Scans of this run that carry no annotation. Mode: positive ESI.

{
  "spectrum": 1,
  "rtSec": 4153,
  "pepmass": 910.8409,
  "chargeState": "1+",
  "mz_values": [441.5391, 451.4753, 469.4676, 479.4936, 507.6590, 634.7403, 635.7774, 693.6259, 735.7084, 825.7531, 847.6028, 850.8793, 852.8736, 853.8731, 863.6860, 875.9628, 893.0751, 893.8741],
  "intensity_values": [15, 17, 25, 50, 23, 15, 18, 15, 27, 32, 20, 30, 100, 17, 16, 23, 69, 69]
}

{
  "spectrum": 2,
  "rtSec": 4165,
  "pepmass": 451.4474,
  "mz_values": [97.0909, 125.1199, 177.1455, 181.0092, 191.1319, 205.2415, 237.1890, 293.3345, 377.3600, 379.3658, 391.2079, 393.2635, 397.4106, 398.4196, 405.4804, 415.4730, 433.3858, 434.3390],
  "intensity_values": [2, 2, 2, 3, 2, 2, 2, 3, 19, 8, 6, 5, 100, 4, 2, 5, 30, 4]
}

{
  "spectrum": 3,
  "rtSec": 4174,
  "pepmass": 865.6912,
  "mz_values": [197.0036, 198.0398, 491.5563, 578.5478, 613.6075, 669.7615, 681.6641, 741.5310, 783.6370, 805.7050, 806.7123, 807.6575, 809.7217, 829.7308, 833.7365, 834.6250, 847.7285, 848.7322],
  "intensity_values": [51, 20, 28, 14, 13, 21, 18, 11, 17, 25, 87, 51, 17, 13, 44, 12, 100, 26]
}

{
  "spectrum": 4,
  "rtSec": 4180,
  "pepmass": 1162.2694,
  "mz_values": [581.0600, 581.8031, 582.5605, 583.5898],
  "intensity_values": [68, 100, 75, 5]
}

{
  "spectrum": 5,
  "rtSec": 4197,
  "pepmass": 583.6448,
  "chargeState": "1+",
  "mz_values": [268.2995, 269.3026, 270.3062, 296.3306, 297.3337, 298.3372, 301.3287, 324.3616, 325.3653, 326.3683, 327.3718, 329.3598, 352.3931, 353.3962, 354.3997, 564.6335, 565.6379, 583.6472],
  "intensity_values": [10, 19, 9, 18, 37, 22, 4, 14, 36, 28, 4, 4, 6, 18, 16, 49, 17, 100]
}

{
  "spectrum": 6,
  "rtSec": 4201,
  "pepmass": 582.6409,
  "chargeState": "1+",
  "mz_values": [296.5800, 297.5696, 324.6180, 325.6001, 353.6469, 563.9271],
  "intensity_values": [6, 7, 7, 9, 5, 100]
}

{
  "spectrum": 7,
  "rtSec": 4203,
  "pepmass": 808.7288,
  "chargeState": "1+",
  "mz_values": [367.4529, 479.6637, 507.6839, 521.6539, 523.6251, 535.6572, 537.6265, 549.6307, 551.6396, 563.5970, 564.2052, 565.6116, 577.6226, 591.6332, 791.7692],
  "intensity_values": [2, 2, 3, 11, 60, 89, 52, 62, 6, 100, 3, 3, 17, 6, 17]
}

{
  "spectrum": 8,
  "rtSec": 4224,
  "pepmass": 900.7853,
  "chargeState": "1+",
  "mz_values": [313.2590, 314.2589, 550.5745, 551.5559, 552.5699, 553.5447, 577.5906, 578.5687, 579.5643, 600.5662, 601.5529, 625.5919, 626.6009, 627.5567, 645.5390, 865.7965, 883.0744, 883.8179],
  "intensity_values": [5, 4, 6, 10, 14, 11, 14, 34, 31, 7, 10, 7, 26, 33, 6, 6, 18, 100]
}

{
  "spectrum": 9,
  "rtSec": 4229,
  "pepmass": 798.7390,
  "mz_values": [496.5322, 497.5217, 523.5681, 524.5770, 525.5628, 551.6062, 552.6315, 553.6051, 580.7080, 780.9156],
  "intensity_values": [5, 5, 29, 97, 100, 15, 60, 69, 2, 4]
}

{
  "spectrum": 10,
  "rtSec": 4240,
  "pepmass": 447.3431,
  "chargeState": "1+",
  "mz_values": [85.0675, 99.0543, 141.0452, 148.9600, 289.0884, 307.2019, 429.4043],
  "intensity_values": [25, 21, 83, 9, 100, 37, 5]
}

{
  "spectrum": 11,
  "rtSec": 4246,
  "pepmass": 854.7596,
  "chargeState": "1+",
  "mz_values": [184.0727, 239.2366, 400.9951, 550.4901, 551.4908, 552.5073, 553.5046, 572.4740, 573.4753, 575.4955, 576.5050, 577.5093, 578.5203, 579.5276, 597.4885, 598.4894, 599.4926, 601.4932],
  "intensity_values": [100, 13, 17, 25, 25, 18, 18, 16, 29, 19, 35, 48, 22, 19, 15, 44, 53, 19]
}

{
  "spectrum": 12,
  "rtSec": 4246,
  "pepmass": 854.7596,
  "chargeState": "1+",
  "mz_values": [240.2140, 509.4969, 510.4939, 570.4695, 571.5079, 572.5051, 573.4952, 574.5107, 575.6255, 597.4907, 598.5201, 599.5220, 600.5559, 601.5458, 626.6219, 627.5552, 837.8502, 838.7526],
  "intensity_values": [7, 32, 52, 6, 16, 26, 14, 9, 8, 39, 100, 35, 17, 10, 6, 5, 11, 36]
}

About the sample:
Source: Homo sapiens
MS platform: LTQ Orbitrap Velos
Study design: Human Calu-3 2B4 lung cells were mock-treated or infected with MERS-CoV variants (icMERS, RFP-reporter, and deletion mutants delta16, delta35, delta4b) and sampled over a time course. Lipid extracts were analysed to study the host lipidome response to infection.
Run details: time: 24 hours; treatment: MERS-CoV delta4b mutant infection; method: lipidomics, positive mode; material: Calu-3 2B4 cells
Data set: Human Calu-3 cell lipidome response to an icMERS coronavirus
